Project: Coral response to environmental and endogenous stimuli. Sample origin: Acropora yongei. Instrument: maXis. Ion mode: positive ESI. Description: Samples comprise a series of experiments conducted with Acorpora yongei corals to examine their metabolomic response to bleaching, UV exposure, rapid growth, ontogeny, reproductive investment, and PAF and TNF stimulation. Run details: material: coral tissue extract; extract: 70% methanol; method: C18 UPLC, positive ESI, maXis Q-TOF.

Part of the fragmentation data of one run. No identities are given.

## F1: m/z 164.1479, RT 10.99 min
{"mz": [149.1173,148.1137,147.0906,146.1009,136.1064,135.1040,134.0961,131.0746,121.0879,120.0834,118.0780,108.0784,106.0670,105.0589],
 "rel_int": [222,147,72,81,305,946,1000,52,124,357,50,73,68,50]}

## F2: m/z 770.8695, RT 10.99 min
{"mz": [699.4217,634.8580,540.9025,498.9018,493.2712,477.2005,430.9161,363.9305,362.9288,337.9821,294.9402,284.9025,226.9512,190.9298],
 "rel_int": [70,99,70,172,97,116,344,74,747,93,156,76,1000,72]}

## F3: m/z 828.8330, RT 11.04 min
{"mz": [498.9076,430.9138,422.8842,420.8905,362.9281,352.9085,341.1765,294.9359,284.9093,243.9391,226.9539,197.9645,173.0756,158.9618],
 "rel_int": [215,340,252,666,218,272,176,249,241,224,1000,190,193,238]}

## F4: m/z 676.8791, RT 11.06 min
{"mz": [608.4206,472.9067,440.9407,405.9397,404.9148,402.9566,401.9665,336.9266,294.9451,265.9704,243.0799,226.9514,200.9531,158.9654],
 "rel_int": [195,179,179,215,1000,182,192,811,270,280,176,443,277,215]}

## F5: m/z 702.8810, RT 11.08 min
{"mz": [634.8624,498.8952,488.8739,473.8368,431.9202,430.9161,362.9297,294.9376,227.9553,226.9519,200.9507,158.9641,135.0435,135.0019],
 "rel_int": [47,39,52,38,42,117,225,98,152,1000,70,188,36,36]}

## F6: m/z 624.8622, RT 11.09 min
{"mz": [434.9029,371.8618,343.8869,337.1042,298.2841,284.9199,243.1610,227.9460,226.9522,218.9219,216.9207,200.9524,158.9650,135.0020],
 "rel_int": [147,175,147,147,147,167,144,149,1000,352,276,354,256,208]}

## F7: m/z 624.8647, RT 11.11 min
{"mz": [613.2058,434.8984,336.9290,286.9127,263.1203,227.9582,226.9524,217.9445,216.9274,201.9530,200.9508,193.0844,158.9642,129.9883],
 "rel_int": [140,146,161,182,146,283,1000,153,363,138,405,169,405,138]}

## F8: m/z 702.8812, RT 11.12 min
{"mz": [498.9087,447.8964,431.9062,430.9192,363.9295,362.9290,341.1746,297.1083,296.9417,294.9422,244.9753,227.9563,226.9523,158.9669],
 "rel_int": [32,33,42,146,68,163,32,34,34,150,31,97,1000,171]}

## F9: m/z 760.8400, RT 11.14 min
{"mz": [430.9169,421.9143,420.8972,373.1318,352.9021,284.9669,265.9684,242.9238,227.9601,226.9525,218.9232,216.9263,158.9646,136.1220],
 "rel_int": [321,307,321,200,483,255,197,390,190,1000,310,393,283,197]}

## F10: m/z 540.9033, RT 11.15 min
{"mz": [475.2638,389.1833,364.9333,309.0383,267.9601,265.9668,226.9554,209.0800,203.0964,200.9514,174.9527,158.9626,135.0037,129.9923],
 "rel_int": [120,100,124,100,120,106,224,98,100,1000,122,136,198,106]}

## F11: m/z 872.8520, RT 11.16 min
{"mz": [869.8055,812.7772,667.0218,666.7546,641.1468,567.9247,561.8655,490.8699,488.8702,430.9101,362.9131,313.9698,226.9517,216.9176],
 "rel_int": [143,216,148,165,246,140,140,148,140,263,151,143,1000,137]}

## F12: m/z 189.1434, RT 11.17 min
{"mz": [187.1233,175.1341,174.1118,173.1056,160.1107,150.1183,149.1192,148.1115,146.0835,145.0966,135.1048,134.0944,132.0832,107.0733],
 "rel_int": [91,91,142,107,258,105,648,139,110,98,352,1000,114,114]}

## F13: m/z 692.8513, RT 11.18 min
{"mz": [573.8475,473.9052,472.9105,447.9220,405.9062,380.9110,362.9248,352.9003,336.9273,226.9506,216.9213,200.9546,184.1083,158.9648],
 "rel_int": [166,166,229,160,155,149,298,232,171,1000,503,207,152,229]}

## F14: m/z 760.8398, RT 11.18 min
{"mz": [676.8577,578.8976,488.8905,420.8924,362.9279,353.0510,352.8959,336.9358,294.9313,280.8949,226.9500,218.9205,200.9513,107.9648],
 "rel_int": [148,148,259,191,158,168,206,163,153,181,1000,158,344,178]}

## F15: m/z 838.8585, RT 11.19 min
{"mz": [702.8773,567.9096,566.8873,502.9941,499.9099,498.9003,431.9161,431.0067,430.9148,363.9258,362.9277,294.9396,226.9522,158.9640],
 "rel_int": [76,65,140,64,95,298,121,66,1000,164,450,188,654,241]}

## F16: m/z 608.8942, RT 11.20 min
{"mz": [606.3968,576.4073,561.1343,506.9833,472.9033,406.9403,404.9207,336.9267,325.2154,280.1058,270.9778,254.1157,226.9570,200.9521],
 "rel_int": [189,181,163,163,292,158,479,1000,152,160,269,175,275,911]}

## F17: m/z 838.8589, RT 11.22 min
{"mz": [648.3188,634.8738,566.8895,498.8997,431.9235,430.9150,363.9305,362.9295,336.9399,294.9454,294.9024,244.9746,226.9520,158.9681],
 "rel_int": [124,127,139,198,92,1000,117,556,118,254,87,100,911,151]}

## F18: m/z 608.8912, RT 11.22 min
{"mz": [509.0571,336.9305,270.9809,268.9385,251.0800,243.9429,231.0310,226.9508,200.9536,158.9680,135.0579,135.0041,133.0854,129.9844],
 "rel_int": [108,143,175,82,91,93,91,241,1000,110,91,201,88,94]}

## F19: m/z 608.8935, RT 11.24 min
{"mz": [605.8873,605.4755,446.8963,379.9279,336.9274,265.9685,228.9630,226.9593,224.8801,200.9535,193.0836,137.1308,135.0043,129.9832],
 "rel_int": [100,110,120,107,223,196,136,263,122,1000,107,98,256,107]}

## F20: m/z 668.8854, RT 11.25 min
{"mz": [666.4410,566.8823,532.8929,498.9242,430.9077,394.9030,362.9308,351.2296,328.9370,327.0411,270.9829,226.9517,200.9438,158.9658],
 "rel_int": [165,238,216,197,279,175,413,184,206,187,260,1000,162,321]}

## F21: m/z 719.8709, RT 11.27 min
{"mz": [609.8306,606.8267,515.7623,447.9062,430.9192,379.9214,362.9311,311.9249,243.9443,242.9213,227.9577,226.9509,200.9639,158.9623],
 "rel_int": [177,158,220,172,220,293,302,163,268,223,183,1000,172,194]}

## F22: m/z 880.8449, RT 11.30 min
{"mz": [773.8278,702.8356,605.9041,498.8961,473.9168,472.8994,446.8831,404.9110,401.9319,354.2755,226.9514,200.9548,158.9616,129.9921],
 "rel_int": [253,284,306,288,306,895,249,716,354,253,1000,865,716,393]}

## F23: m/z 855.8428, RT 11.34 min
{"mz": [745.8891,670.8191,648.8634,608.9075,514.9585,474.9072,447.9099,430.9161,383.1638,379.9179,362.9267,227.9519,226.9524,158.9679],
 "rel_int": [170,185,194,209,191,170,321,385,185,185,258,185,1000,182]}

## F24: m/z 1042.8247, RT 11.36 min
{"mz": [786.8527,770.8516,723.8729,702.8640,636.8693,635.8854,634.8804,567.8817,566.8868,430.9132,362.9240,336.9214,226.9506,158.9666],
 "rel_int": [167,288,165,211,201,182,506,226,766,473,221,170,1000,481]}

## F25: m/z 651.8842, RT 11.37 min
{"mz": [648.9495,585.5540,379.8984,367.1485,336.9176,289.2078,286.1732,265.9607,243.9378,242.9331,241.9954,226.9521,200.9519,158.9642],
 "rel_int": [150,182,173,173,231,170,187,208,418,164,182,1000,196,470]}

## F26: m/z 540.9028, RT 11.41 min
{"mz": [538.6067,457.2350,424.2385,380.1876,355.1505,339.1552,268.9718,243.9418,227.9501,227.0676,200.9543,158.9606,133.9962,129.9837],
 "rel_int": [115,107,103,92,103,118,90,94,95,90,1000,82,111,99]}

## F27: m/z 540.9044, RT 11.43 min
{"mz": [539.2344,538.6108,505.3459,472.3452,291.2331,275.9818,242.9447,226.9575,200.9536,197.9750,176.9779,158.9689,135.0025,131.9971],
 "rel_int": [101,106,120,125,106,127,120,127,1000,108,103,125,416,123]}

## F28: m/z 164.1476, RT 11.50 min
{"mz": [164.1444,149.1213,149.0870,148.1132,136.1092,135.1049,134.0979,132.0781,122.0996,120.0822,115.0572,107.0711,103.0514,91.0544],
 "rel_int": [193,316,79,278,134,1000,972,141,81,279,84,125,75,114]}

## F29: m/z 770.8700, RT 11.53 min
{"mz": [699.1071,664.9323,566.8896,500.9171,498.9038,431.9222,430.9143,362.9292,298.0374,294.9369,227.9505,226.9514,224.0959,158.9681],
 "rel_int": [45,47,50,52,56,96,428,442,53,141,122,1000,45,96]}

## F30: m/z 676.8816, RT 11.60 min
{"mz": [540.8919,430.9099,407.9672,404.9150,377.2237,362.9241,338.9233,336.9279,294.9443,270.9804,226.9547,226.8930,200.9509,158.9629],
 "rel_int": [324,289,192,939,192,244,234,1000,189,289,224,205,414,487]}

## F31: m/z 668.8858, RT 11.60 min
{"mz": [641.8325,634.8713,472.9088,437.1893,431.9257,430.9134,363.9380,362.9281,326.8982,285.2690,281.1762,228.9541,226.9521,158.9651],
 "rel_int": [174,195,178,191,262,419,292,245,419,181,178,201,1000,295]}

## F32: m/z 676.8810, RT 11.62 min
{"mz": [615.5469,583.8834,540.8854,474.9305,472.8979,430.9082,404.9140,401.9332,362.9221,336.9281,294.9343,226.9536,218.9243,200.9523],
 "rel_int": [194,181,241,181,569,162,1000,250,266,650,200,450,206,778]}

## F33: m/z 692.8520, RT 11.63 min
{"mz": [598.3381,570.8787,518.8510,430.9150,404.9221,354.9020,352.8978,335.2039,227.9494,226.9507,218.9200,216.9238,200.9456,158.9654],
 "rel_int": [234,266,241,259,318,318,405,226,208,1000,241,285,230,376]}

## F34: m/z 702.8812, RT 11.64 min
{"mz": [701.2933,572.8690,566.8853,519.8814,496.3049,476.0809,430.9176,363.9337,362.9290,301.2070,294.9377,227.9546,226.9529,158.9668],
 "rel_int": [26,26,31,25,31,26,171,39,204,27,84,71,1000,50]}

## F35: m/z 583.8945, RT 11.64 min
{"mz": [539.8215,513.4308,451.2666,433.2791,362.9295,333.2652,294.9418,244.9791,243.9425,226.9526,200.9540,158.9651,146.9998,106.9513],
 "rel_int": [147,129,152,134,131,126,204,152,302,1000,162,147,139,144]}

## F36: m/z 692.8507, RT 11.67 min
{"mz": [690.4996,614.8885,489.9559,362.9286,352.9007,294.9397,286.8997,252.1667,243.9375,226.9509,200.9521,158.9652,153.0526,135.0026],
 "rel_int": [271,142,139,214,240,217,150,142,150,1000,211,289,178,152]}

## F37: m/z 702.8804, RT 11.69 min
{"mz": [607.7564,438.1934,431.9258,430.9143,380.9635,362.9287,294.9395,293.9222,227.9540,226.9523,210.9914,180.0676,158.9644,129.9835],
 "rel_int": [31,30,31,70,35,265,126,35,40,1000,32,30,118,36]}

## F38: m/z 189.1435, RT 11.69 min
{"mz": [177.2162,175.1136,174.1259,171.0918,159.0908,150.1249,149.1182,148.1184,147.9423,147.0891,136.9144,135.1001,134.0984,121.0902],
 "rel_int": [169,139,260,172,332,181,946,254,175,178,142,257,1000,218]}

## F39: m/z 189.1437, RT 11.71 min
{"mz": [187.1152,175.1291,174.1345,173.1131,160.1084,159.1102,149.1199,148.1087,135.1035,134.0956,133.0847,118.0669],
 "rel_int": [84,117,113,71,80,102,262,69,186,1000,82,95]}

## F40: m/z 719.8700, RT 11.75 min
{"mz": [519.9083,515.9091,490.8662,459.8507,394.8999,379.9158,362.9301,336.9298,244.9837,243.9406,242.9249,226.9524,200.9554,174.9371],
 "rel_int": [202,183,191,199,194,456,410,234,175,259,191,1000,283,191]}

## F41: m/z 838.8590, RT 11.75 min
{"mz": [702.8836,634.8787,566.8894,498.9053,431.9278,430.9158,423.2675,363.9332,362.9280,294.9419,265.9690,256.9639,226.9524,158.9659],
 "rel_int": [124,101,182,536,91,922,62,88,653,138,64,65,1000,67]}

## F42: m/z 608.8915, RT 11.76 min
{"mz": [606.4431,511.4671,476.8937,415.0535,336.9287,272.9126,270.9754,265.9615,226.9517,200.9521,198.0184,197.9764,158.9675,129.9915],
 "rel_int": [116,107,102,104,292,113,150,106,263,1000,111,163,342,116]}

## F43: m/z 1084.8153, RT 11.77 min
{"mz": [1082.0496,880.8386,760.8654,680.8958,608.8875,542.9211,498.9113,430.9048,336.9243,270.9810,269.9976,265.9612,226.9535,158.9640],
 "rel_int": [180,238,214,190,214,190,344,517,395,184,221,180,1000,442]}

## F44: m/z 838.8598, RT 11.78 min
{"mz": [634.8953,566.8866,498.9016,432.9227,431.9213,430.9148,366.2124,362.9276,297.2342,294.9380,243.9445,242.9226,226.9527,158.9645],
 "rel_int": [101,229,237,62,127,1000,64,558,59,139,56,57,780,80]}

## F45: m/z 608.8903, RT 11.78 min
{"mz": [605.8885,541.8391,541.3389,472.9091,405.9243,404.9180,336.9300,297.0112,270.9817,265.9639,249.1638,226.9517,200.9525,158.9641],
 "rel_int": [145,168,176,247,179,803,1000,189,595,392,211,405,566,137]}

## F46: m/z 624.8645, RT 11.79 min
{"mz": [362.9417,362.9141,350.9767,340.3542,286.1204,282.9782,228.9544,227.1242,226.9523,216.9257,200.9527,174.9503,158.9659,90.9747],
 "rel_int": [144,207,141,136,161,129,151,136,1000,389,294,158,236,146]}

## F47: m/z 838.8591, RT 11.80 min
{"mz": [702.8712,634.8757,567.8826,566.8899,498.9018,432.9223,431.9178,430.9143,363.9291,362.9277,336.9272,294.9395,226.9529,158.9661],
 "rel_int": [127,101,104,158,352,103,203,1000,103,591,106,452,712,116]}

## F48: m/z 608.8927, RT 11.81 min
{"mz": [374.1381,337.9570,336.9280,293.1650,271.1166,270.9789,265.9648,237.0742,226.9508,200.9540,159.9680,158.9623,135.0045,129.9857],
 "rel_int": [127,106,488,127,125,116,202,129,294,1000,112,112,284,102]}

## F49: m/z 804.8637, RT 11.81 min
{"mz": [770.8389,702.8375,642.8468,634.8729,566.8802,537.9222,447.2545,430.9148,362.9202,336.2251,242.9414,226.9522,158.9662,136.1121],
 "rel_int": [124,164,112,136,188,142,128,393,174,128,112,1000,154,122]}

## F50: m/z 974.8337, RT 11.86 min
{"mz": [728.1915,702.8810,634.8730,566.8927,498.8981,430.9144,370.2103,362.9249,313.1823,312.1481,311.1833,311.1341,226.9537,158.9706],
 "rel_int": [126,236,398,1000,645,827,124,591,146,153,164,144,661,137]}

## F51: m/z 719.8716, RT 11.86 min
{"mz": [717.5863,643.5884,607.3904,515.7685,472.9068,379.9266,362.9315,311.9247,294.9429,254.1128,244.9723,243.9431,226.9515,200.9524],
 "rel_int": [238,186,335,166,255,172,352,205,175,169,166,274,1000,299]}

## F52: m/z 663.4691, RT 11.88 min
{"mz": [609.4037,609.3726,608.4001,607.3952,553.3440,552.3286,551.3305,497.2631,496.2783,495.2679,423.8989,381.1860,265.9624,226.9545],
 "rel_int": [222,217,187,788,153,350,1000,209,434,707,148,148,163,249]}

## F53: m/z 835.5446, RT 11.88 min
{"mz": [703.8798,566.8704,505.8752,498.9033,430.9170,362.9255,294.9395,243.9432,226.9549,217.0125,175.1317,174.0833,173.0802,158.9621],
 "rel_int": [94,145,117,249,690,493,112,98,559,110,230,354,1000,93]}

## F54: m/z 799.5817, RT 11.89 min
{"mz": [685.4387,530.8439,514.9077,467.2993,430.9090,379.9165,378.9048,362.9303,211.9847,158.9633,138.1284,137.1116,136.1131,121.0905],
 "rel_int": [192,86,101,96,135,83,119,146,89,156,99,83,1000,84]}

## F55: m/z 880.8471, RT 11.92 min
{"mz": [787.8491,744.8358,608.8763,540.8931,472.8965,437.1938,404.9255,401.9363,226.9543,218.1063,217.1057,215.1278,200.9513,158.9643],
 "rel_int": [187,284,365,211,208,249,313,260,560,184,1000,219,187,203]}

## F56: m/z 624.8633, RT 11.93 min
{"mz": [622.0125,557.4594,472.8984,434.8957,434.2650,294.9477,285.9385,284.9264,226.9539,224.1347,218.9232,216.9253,200.9505,158.9657],
 "rel_int": [283,235,223,271,255,482,275,219,1000,255,385,373,227,397]}

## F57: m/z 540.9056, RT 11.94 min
{"mz": [539.2706,437.2436,265.9670,226.9507,211.0345,202.9883,200.9528,175.9572,174.9397,158.9667,150.1274,139.1120,131.9946,90.9773],
 "rel_int": [139,114,163,248,136,132,1000,141,139,266,132,121,114,128]}

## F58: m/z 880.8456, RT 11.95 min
{"mz": [608.8668,540.8909,537.9107,472.9064,469.9168,431.9232,430.9191,401.9562,294.9373,257.9756,226.9536,218.1066,217.1060,200.9581],
 "rel_int": [266,263,234,226,240,181,249,172,263,189,622,313,1000,178]}

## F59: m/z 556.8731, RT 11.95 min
{"mz": [381.2972,301.0684,298.9189,268.9450,251.1616,234.0716,226.9512,218.9185,216.9226,200.9524,197.1116,162.9418,158.9619,129.9902],
 "rel_int": [166,157,218,166,208,154,831,151,1000,311,163,169,239,148]}

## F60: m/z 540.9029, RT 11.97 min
{"mz": [507.2385,386.2792,369.1957,353.1827,301.2026,282.2749,268.9448,252.8767,226.9540,200.9519,175.9542,158.9692,135.0036,129.9907],
 "rel_int": [106,112,108,123,119,108,130,128,139,1000,143,167,112,194]}
